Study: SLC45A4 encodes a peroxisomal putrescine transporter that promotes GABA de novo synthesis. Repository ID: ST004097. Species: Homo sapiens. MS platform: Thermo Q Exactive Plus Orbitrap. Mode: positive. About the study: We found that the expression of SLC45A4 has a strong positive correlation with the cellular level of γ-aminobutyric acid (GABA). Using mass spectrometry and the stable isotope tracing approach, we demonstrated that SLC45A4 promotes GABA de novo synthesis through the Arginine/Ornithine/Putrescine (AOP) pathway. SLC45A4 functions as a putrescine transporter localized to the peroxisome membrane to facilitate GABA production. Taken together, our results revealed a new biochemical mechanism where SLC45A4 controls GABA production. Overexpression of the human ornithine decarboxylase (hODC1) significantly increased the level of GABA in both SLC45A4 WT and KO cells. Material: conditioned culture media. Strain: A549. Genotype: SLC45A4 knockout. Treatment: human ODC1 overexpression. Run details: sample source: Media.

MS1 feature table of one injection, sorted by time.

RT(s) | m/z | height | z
120 | 227.175 | 1.0e5 | -
120 | 321.131 | 1.0e5 | -
120 | 357.087 | 9.6e4 | -
120 | 446.260 | 9.2e4 | -
120 | 243.002 | 8.6e4 | -
120 | 174.149 | 8.1e4 | -
120 | 253.128 | 7.3e4 | -
120 | 829.531 | 5.8e4 | -
120 | 177.112 | 5.1e4 | -
120 | 252.207 | 4.8e4 | -
120 | 226.165 | 4.5e4 | -
120 | 240.196 | 4.0e4 | -
120 | 202.084 | 2.7e5 | -
120 | 150.055 | 2.2e5 | -
120 | 184.003 | 1.2e5 | -
120 | 225.029 | 1.2e5 | -
120 | 357.236 | 1.1e5 | -
120 | 301.285 | 1.1e5 | -
120 | 296.170 | 9.8e4 | -
120 | 325.121 | 8.9e4 | -
120 | 155.154 | 8.3e4 | -
120 | 393.265 | 8.2e4 | -
120 | 368.254 | 8.1e4 | -
120 | 308.185 | 7.6e4 | -
120 | 347.083 | 7.3e4 | -
120 | 340.197 | 6.7e4 | -
120 | 153.102 | 6.2e4 | -
120 | 379.750 | 5.1e4 | -
120 | 156.113 | 4.9e4 | -
120 | 84.056 | 4.6e4 | -
120 | 210.112 | 4.2e4 | -
120 | 648.380 | 3.0e5 | 1
120 | 652.411 | 2.9e5 | 1
120 | 399.249 | 2.5e5 | -
120 | 261.131 | 2.2e5 | -
120 | 421.259 | 2.1e5 | 2
120 | 692.406 | 2.0e5 | -
120 | 377.233 | 2.0e5 | 2
120 | 230.078 | 1.8e5 | -
120 | 428.249 | 1.6e5 | -
120 | 201.976 | 1.6e5 | -
120 | 696.438 | 1.5e5 | -
120 | 763.492 | 1.4e5 | -
120 | 415.278 | 1.1e5 | -
120 | 384.223 | 1.0e5 | -
120 | 420.279 | 9.8e4 | -
120 | 305.157 | 9.7e4 | -
120 | 327.201 | 9.5e4 | -
120 | 465.286 | 9.4e4 | -
120 | 740.464 | 8.4e4 | -
120 | 780.458 | 8.0e4 | -
120 | 490.286 | 7.5e4 | -
120 | 355.220 | 6.9e4 | -
120 | 503.330 | 6.3e4 | -
120 | 439.265 | 5.3e4 | -
120 | 349.184 | 4.3e4 | -
121 | 401.262 | 1.2e5 | 2
121 | 786.006 | 8.2e4 | -
121 | 240.180 | 7.7e4 | -
121 | 487.299 | 6.0e4 | -
121 | 353.091 | 5.4e4 | -
121 | 203.971 | 6.8e4 | -
122 | 226.180 | 1.7e5 | -
122 | 275.110 | 8.3e4 | -
122 | 163.100 | 6.5e4 | -
122 | 289.293 | 4.0e4 | -
122 | 244.191 | 1.2e5 | -
122 | 325.102 | 9.5e4 | -
122 | 185.165 | 6.9e4 | -
123 | 588.958 | 2.4e5 | -
123 | 619.882 | 2.0e5 | -
123 | 133.086 | 1.4e5 | -
123 | 240.028 | 1.4e5 | -
123 | 202.001 | 1.3e5 | -
123 | 298.186 | 8.4e4 | -
123 | 182.139 | 4.6e4 | -
123 | 416.249 | 4.5e4 | -
125 | 206.078 | 8.5e4 | -
125 | 225.072 | 6.4e4 | -
125 | 540.890 | 1.4e5 | -
125 | 199.039 | 1.1e5 | -
125 | 242.023 | 6.5e4 | -
125 | 293.196 | 4.0e4 | -
126 | 141.983 | 1.2e5 | -
126 | 199.999 | 4.5e4 | -
126 | 176.997 | 1.6e5 | -
126 | 167.049 | 1.1e5 | -
126 | 227.991 | 9.1e4 | -
126 | 201.997 | 5.7e4 | -
126 | 219.110 | 5.6e4 | -
126 | 166.055 | 4.8e4 | -
126 | 140.068 | 4.7e4 | -
126 | 146.081 | 4.3e4 | -
127 | 591.937 | 1.4e5 | -
127 | 216.028 | 7.1e4 | -
127 | 612.941 | 1.2e5 | -
127 | 536.886 | 8.5e4 | -
127 | 617.887 | 5.1e4 | -
127 | 685.848 | 4.3e4 | -
127 | 124.024 | 4.2e4 | -
128 | 239.978 | 9.8e4 | -
128 | 657.944 | 4.8e4 | -
128 | 180.095 | 4.0e4 | -
129 | 588.959 | 3.0e5 | -
129 | 619.882 | 2.5e5 | 1
129 | 555.890 | 1.4e5 | -
129 | 598.914 | 1.4e5 | -
129 | 593.938 | 7.1e4 | -
129 | 596.937 | 6.1e4 | -
129 | 556.886 | 5.3e4 | -
129 | 613.943 | 4.6e4 | -
129 | 220.118 | 4.5e4 | -
129 | 185.021 | 6.5e4 | -
130 | 253.044 | 6.5e4 | -
130 | 200.023 | 2.9e5 | -
130 | 184.057 | 4.8e4 | -
130 | 280.954 | 4.3e4 | -
130 | 268.175 | 4.1e4 | -
131 | 241.050 | 2.2e5 | -
131 | 222.005 | 1.8e5 | -
131 | 115.123 | 1.1e5 | -
131 | 200.034 | 9.2e4 | -
131 | 161.092 | 5.6e4 | -
131 | 203.223 | 4.5e4 | -
132 | 184.046 | 5.0e4 | -
133 | 563.346 | 6.9e4 | -
134 | 607.373 | 7.1e4 | -
134 | 541.334 | 5.6e4 | -
134 | 183.061 | 5.2e4 | -
134 | 282.155 | 7.0e4 | -
134 | 230.175 | 4.0e4 | -
134 | 127.123 | 4.7e4 | -
135 | 606.369 | 2.8e5 | 2
135 | 562.343 | 2.4e5 | 2
135 | 650.396 | 2.2e5 | 2
135 | 540.330 | 2.1e5 | 2
135 | 672.409 | 1.8e5 | 1
135 | 716.435 | 1.0e5 | -
135 | 474.291 | 1.0e5 | -
135 | 613.943 | 4.6e4 | -
135 | 617.887 | 4.5e4 | -
135 | 399.178 | 4.4e4 | -
135 | 628.382 | 2.6e5 | 2
135 | 584.356 | 2.6e5 | 2
135 | 518.317 | 1.8e5 | 2
135 | 496.304 | 1.3e5 | 2
135 | 452.278 | 4.8e4 | -
135 | 218.034 | 4.4e4 | -
136 | 694.422 | 1.2e5 | 2
136 | 287.100 | 5.2e4 | -
136 | 488.395 | 5.0e4 | -
136 | 716.936 | 7.2e4 | -
136 | 474.793 | 4.1e4 | -
137 | 595.935 | 2.9e5 | -
137 | 672.910 | 1.2e5 | -
137 | 556.886 | 6.0e4 | -
137 | 202.144 | 4.4e4 | -
138 | 167.093 | 1.9e5 | -
138 | 555.890 | 1.3e5 | -
138 | 738.448 | 6.8e4 | -
138 | 89.116 | 4.5e4 | -
139 | 203.996 | 5.4e4 | -
139 | 180.978 | 6.6e4 | -
140 | 242.053 | 4.4e4 | -
140 | 133.983 | 1.2e5 | -
140 | 134.060 | 6.1e4 | -
141 | 738.949 | 4.3e4 | -
142 | 550.915 | 1.7e5 | -
142 | 540.890 | 1.2e5 | -
142 | 574.912 | 9.1e4 | -
142 | 495.868 | 8.9e4 | -
142 | 577.872 | 8.5e4 | -
144 | 176.139 | 1.4e5 | -
144 | 262.982 | 4.7e4 | -
144 | 128.954 | 4.6e4 | -
147 | 258.030 | 4.8e4 | -
147 | 393.298 | 4.4e4 | -
147 | 284.126 | 8.3e4 | -
148 | 167.082 | 9.8e4 | -
148 | 202.144 | 4.1e4 | -
148 | 685.849 | 6.2e4 | -
148 | 154.005 | 4.6e4 | -
148 | 550.915 | 1.9e5 | -
148 | 555.890 | 1.8e5 | -
148 | 591.938 | 1.7e5 | 1
148 | 540.890 | 1.6e5 | -
148 | 612.941 | 1.5e5 | 1
148 | 574.912 | 1.5e5 | -
148 | 573.911 | 1.4e5 | -
148 | 256.014 | 1.4e5 | -
148 | 567.942 | 1.3e5 | -
148 | 478.860 | 1.3e5 | -
148 | 668.822 | 1.2e5 | -
148 | 495.868 | 1.1e5 | -
148 | 512.895 | 1.1e5 | -
148 | 577.871 | 9.6e4 | -
148 | 586.963 | 8.5e4 | -
148 | 617.887 | 7.2e4 | -
148 | 556.886 | 7.2e4 | -
148 | 533.887 | 6.6e4 | -
